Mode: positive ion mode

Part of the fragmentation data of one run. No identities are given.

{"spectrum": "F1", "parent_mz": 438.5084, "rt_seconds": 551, "productMz": [438.508,242.285,371.165,186.218,151.113,337.171,187.231,357.150,242.927,381.283,214.252,298.852,364.832,409.224,215.262,300.892,270.320,352.701], "RelativeIntensity": [100,4,3,2,2,2,2,2,2,2,2,2,2,2,2,1,1,1]}

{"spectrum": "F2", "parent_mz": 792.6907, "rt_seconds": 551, "productMz": [360.327,455.357,361.330,456.355,184.077,158.968,185.076,733.523,438.532,454.381,457.358,529.338,607.555,725.583,146.985,732.493,457.382,657.218], "RelativeIntensity": [100,33,26,23,19,12,11,8,7,7,7,6,6,6,6,6,6,6]}

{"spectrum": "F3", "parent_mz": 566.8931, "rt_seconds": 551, "productMz": [226.955,362.931,294.949,158.964,186.149,203.146,209.140,215.190,255.210,206.052,237.165,417.320,228.960,430.924,134.108,135.118,384.843,210.134], "RelativeIntensity": [100,22,14,14,12,10,10,9,9,9,8,8,8,8,7,7,7,7]}

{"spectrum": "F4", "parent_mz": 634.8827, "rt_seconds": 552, "productMz": [226.954,362.931,158.966,297.247,569.420,365.200,522.360,357.220,632.320,400.220,223.091,299.168,390.851,136.109,264.190,345.129,472.810,330.242], "RelativeIntensity": [100,25,25,19,18,17,16,16,15,14,13,13,13,13,13,13,13,12]}

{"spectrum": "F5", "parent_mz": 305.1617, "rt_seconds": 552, "productMz": [91.055,212.243,179.105], "RelativeIntensity": [100,47,40]}

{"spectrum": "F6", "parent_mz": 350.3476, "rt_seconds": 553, "productMz": [129.985,112.079,154.121,135.122,169.158,121.105,97.100,301.887,239.112,270.281,168.140,194.087,253.909], "RelativeIntensity": [100,97,95,90,90,78,75,73,68,63,62,57,52]}

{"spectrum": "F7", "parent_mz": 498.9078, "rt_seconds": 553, "productMz": [158.965,226.955,255.289,272.296,254.288,208.206,226.256,226.981,254.245,150.124,496.569,216.939,375.834,422.822,226.218,227.260,227.957,377.816], "RelativeIntensity": [100,53,41,38,35,28,27,25,24,24,22,22,22,22,21,19,19,18]}

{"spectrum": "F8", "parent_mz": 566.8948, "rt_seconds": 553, "productMz": [226.954,158.966,200.965,235.158,564.648,343.246,365.204,277.225,308.237,294.946,253.082,197.143,227.951,322.873,427.303,362.931,209.077,177.132], "RelativeIntensity": [100,51,24,19,18,16,15,15,15,14,14,14,14,14,14,13,13,13]}

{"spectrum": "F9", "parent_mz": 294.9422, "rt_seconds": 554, "productMz": [158.965,223.094,90.980,278.286,161.017,249.315], "RelativeIntensity": [100,60,54,53,52,6]}

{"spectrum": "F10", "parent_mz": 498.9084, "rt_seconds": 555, "productMz": [158.964,226.956,209.083,272.295,270.251,300.885,240.912,201.060,361.350,246.127,165.095,183.063,387.177,496.509,315.909,117.089,283.111,254.286], "RelativeIntensity": [100,57,22,21,18,18,17,16,16,15,15,15,15,15,15,14,14,14]}

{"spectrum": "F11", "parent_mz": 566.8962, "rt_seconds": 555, "productMz": [226.955,158.964,161.133,309.273,360.314,173.134,264.184,145.059,171.118,200.158,158.116,187.153,185.137,260.088,149.101,217.165,241.160,294.942], "RelativeIntensity": [100,61,15,14,14,14,14,13,13,13,12,12,12,12,12,12,12,12]}

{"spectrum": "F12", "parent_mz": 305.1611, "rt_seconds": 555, "productMz": [305.158,91.052,144.984], "RelativeIntensity": [100,54,32]}

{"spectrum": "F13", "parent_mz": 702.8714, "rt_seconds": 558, "productMz": [226.952,362.932,200.959,228.959,294.938,327.229,544.807,666.464,288.927,258.995,224.902,490.843,165.088,340.295,342.302,345.166,158.964,276.133], "RelativeIntensity": [100,79,38,33,28,28,28,26,25,24,24,24,23,23,23,23,22,22]}

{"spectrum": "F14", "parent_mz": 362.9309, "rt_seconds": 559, "productMz": [158.968,361.180,295.209,90.975,153.049,183.058,160.101,230.074,209.074,226.964,300.889], "RelativeIntensity": [100,51,37,37,37,37,34,32,31,25,24]}

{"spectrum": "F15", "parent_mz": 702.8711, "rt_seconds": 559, "productMz": [226.955,158.967,362.928,227.050,339.305,362.975,266.980,227.955,655.851,323.155,459.840,397.227,499.349,362.335,461.249,360.299,568.779,242.921], "RelativeIntensity": [100,78,44,35,31,28,28,26,26,23,23,21,21,20,20,20,20,19]}

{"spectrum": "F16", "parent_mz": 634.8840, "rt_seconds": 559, "productMz": [226.954,158.968,278.183,228.960,473.330,360.175,405.308,355.116,294.932,277.116,461.348,405.412,349.249,293.198,177.052,601.429,135.002,362.939], "RelativeIntensity": [100,30,16,14,13,13,13,12,12,12,12,11,11,11,10,10,10,10]}

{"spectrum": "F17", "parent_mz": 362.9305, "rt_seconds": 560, "productMz": [158.965,226.953,300.878,254.251,349.178,230.059,137.103,282.900,161.975,90.975,242.054,287.123], "RelativeIntensity": [100,69,45,43,41,39,34,31,28,27,22,19]}

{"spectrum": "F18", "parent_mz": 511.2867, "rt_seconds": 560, "productMz": [142.942,440.915,371.230,203.157,226.265,310.281,476.318,330.893,206.121,240.270,286.308,300.109,469.376,129.987,172.036,174.940,282.318,235.097], "RelativeIntensity": [100,49,45,44,41,41,41,40,38,37,37,36,36,36,36,35,35,34]}

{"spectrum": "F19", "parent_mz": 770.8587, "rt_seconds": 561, "productMz": [184.077,362.930,226.953,768.596,498.922,158.971,768.584,164.014,543.312,441.216,294.944,363.175,605.560,705.375,454.814,627.526,195.011,768.538], "RelativeIntensity": [100,46,45,22,20,19,18,17,17,17,16,16,16,16,16,16,15,15]}

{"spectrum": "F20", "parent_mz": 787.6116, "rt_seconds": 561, "productMz": [184.076,185.079,226.953,787.606,604.547,731.508,784.587,362.923,232.910,158.964,146.987,243.946,310.925,312.909,534.865,732.525,600.531,512.857], "RelativeIntensity": [100,26,21,19,11,11,11,9,9,9,9,9,9,9,9,9,8,8]}

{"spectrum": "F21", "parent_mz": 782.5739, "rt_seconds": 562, "productMz": [184.076,782.582,723.501,599.507,226.951,146.981,389.315,724.504,232.908,780.556,446.907,598.524,626.274,577.530,717.467,340.295,308.895,527.330], "RelativeIntensity": [100,73,40,32,31,29,29,29,27,23,22,19,18,16,16,16,15,15]}

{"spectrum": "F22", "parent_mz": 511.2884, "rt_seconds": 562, "productMz": [142.939,274.287,454.372,144.940,286.308,508.512,224.246,441.304,107.971,442.291,200.953,422.482,158.969,220.938,509.172,243.111,312.877,509.594], "RelativeIntensity": [100,34,28,27,25,25,25,24,23,23,23,22,21,19,19,19,18,18]}

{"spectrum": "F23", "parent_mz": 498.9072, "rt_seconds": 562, "productMz": [158.966,226.950,497.328,209.114,322.863,431.290,496.312,390.851,456.326,206.095,90.977,224.920,344.227,341.868,227.954,262.198,393.235,496.556], "RelativeIntensity": [100,37,16,15,14,14,14,14,13,12,12,11,10,10,10,10,9,9]}

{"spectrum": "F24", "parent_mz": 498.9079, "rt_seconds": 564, "productMz": [158.967,226.955,355.206,270.281,495.523,253.097,369.189,280.912,232.924,230.929,179.068,302.887,304.986,300.888,441.233,457.340,323.864,321.876], "RelativeIntensity": [100,74,21,20,19,16,16,15,14,14,13,13,12,12,12,11,10,9]}

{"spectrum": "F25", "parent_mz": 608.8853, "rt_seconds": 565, "productMz": [200.952,201.962,226.954,294.946,135.002,470.804,285.312,240.993,202.958,288.295,349.167,402.337,129.990,251.107,336.940,544.440,352.253,594.334], "RelativeIntensity": [100,36,33,30,29,29,28,28,25,25,25,25,25,24,24,24,24,24]}

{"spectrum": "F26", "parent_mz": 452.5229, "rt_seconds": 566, "productMz": [452.525,318.244,436.272,135.006,256.300,230.926,215.120,236.136,186.219,450.212,435.196,265.963,322.870,433.260,204.931,254.035,265.103,364.186], "RelativeIntensity": [100,11,11,11,10,9,9,8,8,8,8,7,7,7,7,7,7,7]}

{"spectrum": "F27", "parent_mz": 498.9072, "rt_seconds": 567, "productMz": [158.968,226.954,229.245,255.284,109.098,428.328,365.143,140.963,162.046,322.867,103.010,161.133,300.885,354.104,244.229,294.939,159.965,227.960], "RelativeIntensity": [100,93,22,17,16,16,15,15,15,15,15,15,15,15,14,14,14,14]}

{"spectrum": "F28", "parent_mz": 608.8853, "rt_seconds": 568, "productMz": [200.955,336.944,338.847,150.136,281.099,408.411,295.257,355.075,606.687,270.984,235.207,329.233,336.921,255.233,416.263,297.789,338.935,451.217], "RelativeIntensity": [100,22,17,14,14,14,14,13,13,13,12,12,11,11,11,11,11,10]}

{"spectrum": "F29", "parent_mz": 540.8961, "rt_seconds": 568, "productMz": [336.933,200.951,270.985,309.164,356.840,253.040,539.289,202.961,265.969,272.168,538.425,171.066,311.151,538.614,405.925,281.276,337.942,471.379], "RelativeIntensity": [100,93,59,55,51,50,50,46,46,46,46,43,43,42,40,39,39,38]}

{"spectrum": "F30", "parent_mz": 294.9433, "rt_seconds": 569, "productMz": [158.966,269.071,235.143,226.955,234.152,188.920,227.960,236.090,251.170], "RelativeIntensity": [100,16,15,14,14,12,12,12,6]}

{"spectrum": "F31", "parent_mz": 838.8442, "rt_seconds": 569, "productMz": [362.932,226.951,430.915,498.913,835.687,210.085,294.939,386.242,617.807,783.591,654.613,441.275,651.521,208.005,383.895,616.832,624.796,590.803], "RelativeIntensity": [100,91,59,35,33,29,29,28,27,27,26,26,25,24,23,23,22,22]}

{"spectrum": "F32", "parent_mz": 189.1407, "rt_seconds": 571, "productMz": [134.098,149.120,135.110,160.111,106.078,189.145,110.065,119.070,174.128,171.102,160.954,151.130,157.081,175.130,106.902,135.831], "RelativeIntensity": [100,53,30,28,24,20,20,20,20,19,19,18,15,11,11,6]}

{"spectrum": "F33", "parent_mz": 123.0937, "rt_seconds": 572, "productMz": [106.066,107.076,106.083,103.056], "RelativeIntensity": [100,67,36,23]}

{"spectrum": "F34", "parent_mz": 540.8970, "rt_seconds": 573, "productMz": [200.955,538.300,539.355,226.955,315.919,270.285,198.983,468.424,135.003,539.289,123.115,268.937,129.987,158.962,229.109,285.289,351.245,205.059], "RelativeIntensity": [100,52,52,48,48,47,41,40,39,39,36,35,34,32,31,29,29,25]}

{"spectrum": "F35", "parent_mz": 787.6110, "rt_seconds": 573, "productMz": [184.075,787.610,226.952,583.864,784.605,701.316,630.245,211.090,435.147,667.317,785.572,698.362,228.962,437.883,638.903,725.191,784.494,219.176], "RelativeIntensity": [100,43,35,28,24,22,19,19,17,16,16,16,15,15,15,15,15,15]}

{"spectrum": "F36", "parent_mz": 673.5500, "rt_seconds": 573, "productMz": [200.952,355.268,337.261,336.961,336.930,175.069,265.965,146.983,268.947,300.271,667.405,226.967,352.335,139.112,171.141,521.819,319.235,158.965], "RelativeIntensity": [100,43,40,37,35,34,34,32,30,29,29,28,28,27,26,26,25,25]}

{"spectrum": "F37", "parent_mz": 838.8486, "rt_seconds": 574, "productMz": [430.920,226.955,362.929,294.938,208.002,340.225,777.609,453.520,370.855,227.965,366.769,776.471,265.959,604.273,653.600,500.947,414.827,223.148], "RelativeIntensity": [100,86,44,31,27,27,27,26,25,24,23,22,21,21,21,21,21,20]}

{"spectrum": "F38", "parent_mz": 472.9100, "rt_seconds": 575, "productMz": [135.005,158.968,160.086,200.950,219.182,280.165,203.063,270.984,132.992,471.346,173.123,230.932,159.096,177.104,343.132,174.117,235.137,197.076], "RelativeIntensity": [100,81,78,73,66,66,63,61,60,59,58,57,53,50,50,44,44,43]}

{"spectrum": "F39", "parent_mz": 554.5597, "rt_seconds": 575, "productMz": [554.552,270.281,311.302,298.329,200.955,142.941,312.292,551.626,135.004,517.804,144.939,551.347,216.922,254.280,128.957,158.960,283.254,271.292], "RelativeIntensity": [100,45,33,26,25,25,22,22,21,21,21,21,20,20,20,20,19,18]}

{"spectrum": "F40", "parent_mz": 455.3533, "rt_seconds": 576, "productMz": [452.527,230.917,300.909,413.273,164.937,144.932,453.526,174.937,448.971,372.186,453.427,439.262,453.168,162.934,369.679,221.075,385.198,455.357], "RelativeIntensity": [100,92,90,88,87,82,82,78,75,68,57,55,48,42,42,40,40,23]}

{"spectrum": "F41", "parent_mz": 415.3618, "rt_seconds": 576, "productMz": [151.077,178.096,191.110,135.083,177.096,219.135,255.306,230.935,162.073,163.082,190.087,349.195,165.096,121.100,140.958,173.139,123.121,320.895], "RelativeIntensity": [100,34,32,31,20,19,19,17,15,15,15,14,14,14,14,14,13,13]}

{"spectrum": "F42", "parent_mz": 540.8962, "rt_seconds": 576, "productMz": [200.951,226.961,265.961,480.387,233.161,271.978,405.921,134.997,336.934,197.982,414.349,266.973,451.522,499.282,522.597,245.079,481.382,475.119], "RelativeIntensity": [100,22,22,21,20,19,19,19,19,18,18,17,17,17,17,16,16,16]}

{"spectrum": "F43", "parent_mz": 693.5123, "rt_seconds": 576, "productMz": [693.513,226.956,200.951,552.546,442.928,553.531,184.077,193.048,158.962,193.126,431.278,691.442,217.931,218.926,352.911,284.996,327.232,546.853], "RelativeIntensity": [100,96,74,65,61,54,48,48,44,43,43,43,43,42,42,41,40,40]}

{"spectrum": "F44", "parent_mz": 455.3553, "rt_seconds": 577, "productMz": [385.180,144.085,206.924,409.160,453.194,372.155,331.215,453.517,452.519,436.455,323.173,384.886,453.266,387.204], "RelativeIntensity": [100,89,70,62,60,54,52,47,40,37,35,35,34,23]}

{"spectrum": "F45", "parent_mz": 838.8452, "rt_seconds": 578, "productMz": [430.914,498.908,208.000,431.903,226.956,835.602,835.651,739.560,652.552,688.782,708.744,363.943,265.956,566.899,267.175,774.559,441.300,737.732], "RelativeIntensity": [100,64,54,47,45,32,30,29,29,28,28,27,26,26,26,24,24,23]}

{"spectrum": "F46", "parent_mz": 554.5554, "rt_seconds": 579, "productMz": [554.559,311.300,270.283,552.889,283.264,200.959,372.355,309.276,271.296,141.164,271.119,216.913,226.943,158.967,484.785,206.129,486.136,284.272], "RelativeIntensity": [100,86,73,47,41,30,29,29,29,28,25,24,24,24,24,23,23,23]}

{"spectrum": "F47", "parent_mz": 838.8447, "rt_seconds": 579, "productMz": [430.920,362.931,226.955,835.690,294.940,184.078,499.904,776.586,498.912,836.679,778.600,135.006,478.074,693.957,107.964,678.676,343.117,579.336], "RelativeIntensity": [100,83,76,38,36,32,29,27,26,25,24,23,23,23,23,23,22,21]}

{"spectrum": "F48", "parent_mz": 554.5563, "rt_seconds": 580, "productMz": [554.562,311.297,270.280,298.315,271.289,283.262,284.261,312.296,313.299,142.941,197.084,284.326,216.922,288.295,552.419,106.953,308.185,121.105], "RelativeIntensity": [100,66,56,54,35,25,24,23,20,18,17,17,17,17,17,16,15,14]}

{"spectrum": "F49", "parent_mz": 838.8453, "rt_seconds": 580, "productMz": [226.954,430.917,362.931,835.662,208.001,836.678,498.903,135.006,227.008,175.965,381.290,566.871,637.450,459.955,158.968,294.947,363.927,467.150], "RelativeIntensity": [100,76,61,39,30,28,22,21,21,20,18,18,18,16,16,16,16,15]}

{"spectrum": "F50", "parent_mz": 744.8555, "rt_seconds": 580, "productMz": [605.550,336.930,184.075,200.953,158.968,606.556,404.913,467.838,521.524,226.961,377.890,430.926,405.925,499.300,590.817,670.813,209.083,434.292], "RelativeIntensity": [100,80,73,39,31,31,30,28,27,24,24,24,23,23,23,23,23,23]}

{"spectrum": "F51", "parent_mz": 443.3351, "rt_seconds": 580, "productMz": [105.070,142.079,128.061,141.069,199.028,116.066,145.106,195.136,182.109,171.116,244.120,213.164,157.101,159.123,385.194,187.108,223.151,248.145], "RelativeIntensity": [100,88,59,50,50,49,47,46,45,44,44,43,42,40,40,38,38,38]}

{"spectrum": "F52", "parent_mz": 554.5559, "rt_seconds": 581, "productMz": [554.556,311.299,270.282,283.263,312.300,298.310,552.402,551.630,142.940,313.320,386.809,226.953,269.133,288.291,492.555,300.322,216.927,344.311], "RelativeIntensity": [100,48,39,29,21,21,13,12,12,9,9,8,8,7,7,7,7,7]}

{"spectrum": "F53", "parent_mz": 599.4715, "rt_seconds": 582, "productMz": [599.467,319.228,200.956,433.873,226.959,217.195,243.148,283.262,171.978,558.565,123.944,327.232,596.884,158.964,347.922,490.834,124.084,376.892], "RelativeIntensity": [100,97,64,50,43,43,39,36,35,35,35,35,34,33,33,33,31,31]}

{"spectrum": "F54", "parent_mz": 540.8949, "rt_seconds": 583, "productMz": [200.954,538.593,423.846,158.964,201.958,497.448,144.082,129.990,268.859,309.171,497.283,418.235,281.179,261.107,265.149,537.511,289.878,237.244], "RelativeIntensity": [100,28,25,24,24,23,23,22,22,21,21,21,20,20,19,19,18,18]}

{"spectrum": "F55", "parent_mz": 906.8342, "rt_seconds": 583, "productMz": [430.919,226.955,362.931,498.899,672.246,658.805,796.687,519.871,158.958,904.488,499.950,631.760,740.556,838.683,566.917,734.778,200.953,679.734], "RelativeIntensity": [100,60,50,49,42,39,35,31,30,29,28,28,28,28,27,27,27,27]}

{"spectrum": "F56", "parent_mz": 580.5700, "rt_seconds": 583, "productMz": [580.573,298.310,348.911,309.279,308.912,255.229,200.951,283.264,271.290,514.805,309.329,129.990,213.186,249.086,226.950,577.527,107.971,158.965], "RelativeIntensity": [100,69,54,44,38,38,35,30,24,24,23,22,21,21,21,21,21,21]}

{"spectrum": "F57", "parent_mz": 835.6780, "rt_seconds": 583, "productMz": [430.919,226.954,362.934,184.083,294.946,639.905,642.944,208.002,200.956,633.792,234.997,146.982,498.903,504.289,455.332,459.247,592.826,734.918], "RelativeIntensity": [100,70,61,55,41,36,31,31,30,30,29,29,28,27,27,27,27,27]}

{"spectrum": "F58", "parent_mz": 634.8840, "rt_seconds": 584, "productMz": [226.954,227.957,158.965,294.939,495.443,383.899,443.330,248.132,433.338,568.262,492.842,221.117,627.869,632.485,325.884,420.909,503.395,432.924], "RelativeIntensity": [100,15,12,10,9,8,8,8,7,7,7,6,6,6,6,6,6,6]}

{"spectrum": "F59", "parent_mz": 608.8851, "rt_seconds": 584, "productMz": [200.954,265.966,226.957,249.149,355.206,337.939,267.155,211.099,290.085,268.944,404.924,336.929,417.157,606.447,270.986,580.808,135.002,129.990], "RelativeIntensity": [100,50,44,31,31,30,29,29,28,28,26,25,25,25,24,24,24,23]}

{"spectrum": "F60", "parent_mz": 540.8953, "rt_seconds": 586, "productMz": [200.955,182.972,230.938,324.878,135.007,193.084,203.103,158.967,265.282,510.345,137.058,415.326,537.778,129.991,336.181,226.954,348.836,539.224], "RelativeIntensity": [100,24,22,21,20,20,19,18,18,18,17,17,17,16,15,15,14,14]}

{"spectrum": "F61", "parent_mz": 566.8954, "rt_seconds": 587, "productMz": [226.953,158.966,90.977,227.029,274.175,467.563,230.935,291.161,230.002,449.326,563.873,283.322,479.258,229.025,227.961,340.850,322.905,441.250], "RelativeIntensity": [100,34,10,7,7,6,6,6,6,6,6,6,6,5,5,5,5,5]}

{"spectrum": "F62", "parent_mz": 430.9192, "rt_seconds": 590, "productMz": [158.965,226.953,90.981,219.132,341.353,164.143,311.295,375.322,149.094,241.212,268.301,385.210,374.166,300.892,116.055,214.170,429.337,167.851], "RelativeIntensity": [100,41,15,15,13,12,12,12,11,11,11,11,10,10,9,8,7,6]}

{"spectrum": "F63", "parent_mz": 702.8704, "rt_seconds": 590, "productMz": [226.955,362.935,294.941,235.184,699.552,430.922,158.964,242.921,398.275,137.028,678.826,179.182,227.963,421.939,91.982,362.340,321.865,413.151], "RelativeIntensity": [100,37,19,16,15,12,11,10,10,10,10,9,9,9,8,8,8,8]}

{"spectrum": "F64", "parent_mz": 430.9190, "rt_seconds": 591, "productMz": [158.966,226.957,429.325,139.081,243.138,291.117,391.213,397.826,165.057,262.163,301.894,222.913,90.977,230.923,311.292,373.242,344.855,429.222], "RelativeIntensity": [100,59,25,22,22,20,18,18,17,15,15,14,13,13,13,12,12,11]}

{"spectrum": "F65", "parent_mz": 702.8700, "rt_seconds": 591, "productMz": [226.953,430.920,362.930,158.963,466.546,264.277,269.150,294.943,274.923,184.081,467.550,363.184,564.473,518.583,135.087,228.962,245.110,588.497], "RelativeIntensity": [100,24,23,17,14,11,11,11,10,9,9,9,8,8,8,8,8,8]}

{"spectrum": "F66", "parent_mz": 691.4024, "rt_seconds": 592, "productMz": [691.401,200.959,336.929,216.929,127.039,504.848,158.963,147.101,317.176,486.360,321.244,240.915,324.151,508.871,226.959,308.902,388.863,534.557], "RelativeIntensity": [100,72,49,46,46,44,41,37,35,35,34,33,33,33,31,31,31,31]}

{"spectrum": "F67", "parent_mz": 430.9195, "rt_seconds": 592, "productMz": [158.965,226.956,311.289,312.300,159.965,219.023,300.895,269.140,295.096,160.984,227.966,123.117,238.156,164.934,191.109,90.977,167.076,357.280], "RelativeIntensity": [100,41,20,20,15,14,14,14,14,13,13,13,13,12,12,11,11,11]}

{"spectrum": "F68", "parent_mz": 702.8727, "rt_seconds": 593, "productMz": [226.955,362.931,430.914,158.968,264.272,552.789,294.939,361.199,200.953,699.978,150.133,362.342,498.820,364.258,517.383,398.065,699.550,195.186], "RelativeIntensity": [100,37,22,14,14,11,10,10,10,10,9,9,8,8,8,8,8,8]}

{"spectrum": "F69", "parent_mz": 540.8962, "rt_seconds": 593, "productMz": [200.953,129.989,135.003,226.953,158.966,537.588,90.979,133.092,388.859,324.882,270.983,200.987,197.974,298.927,345.987,494.465,338.836,470.222], "RelativeIntensity": [100,61,59,48,41,37,32,31,31,29,28,28,27,27,27,27,26,26]}

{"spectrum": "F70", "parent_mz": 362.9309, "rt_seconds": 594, "productMz": [158.967,90.977,226.961,230.059,300.888,361.169,149.133,220.182,298.181,227.972,159.194,225.019], "RelativeIntensity": [100,58,57,31,23,21,18,16,12,9,7,5]}

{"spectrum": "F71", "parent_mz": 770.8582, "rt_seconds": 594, "productMz": [226.955,362.929,164.006,184.079,294.940,158.970,430.917,205.142,227.957,104.106,298.037,365.185,228.960,725.530,323.152,498.922,462.387,430.418], "RelativeIntensity": [100,59,54,52,51,26,21,15,15,14,14,14,14,14,13,13,13,13]}

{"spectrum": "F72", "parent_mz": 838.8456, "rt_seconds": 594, "productMz": [430.918,226.954,498.913,362.929,835.670,469.370,566.895,470.384,716.300,158.971,229.956,466.560,500.876,218.920,471.383,786.809,294.935,294.963], "RelativeIntensity": [100,73,48,47,37,37,31,25,23,21,20,19,19,18,18,18,18,17]}

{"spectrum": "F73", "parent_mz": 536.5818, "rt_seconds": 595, "productMz": [536.586,158.965,129.990,265.963,469.320,282.289,309.864,189.060,256.261,534.419,389.169,469.376,200.952,416.889,226.951,176.936,506.862,234.113], "RelativeIntensity": [100,20,19,14,10,9,9,9,8,8,8,8,7,7,7,7,6,6]}

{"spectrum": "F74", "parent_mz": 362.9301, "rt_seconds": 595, "productMz": [158.965,226.954,232.060,230.059,303.161,90.977,259.110,347.173,361.191,243.058,240.064], "RelativeIntensity": [100,87,41,38,36,33,30,27,27,17,15]}
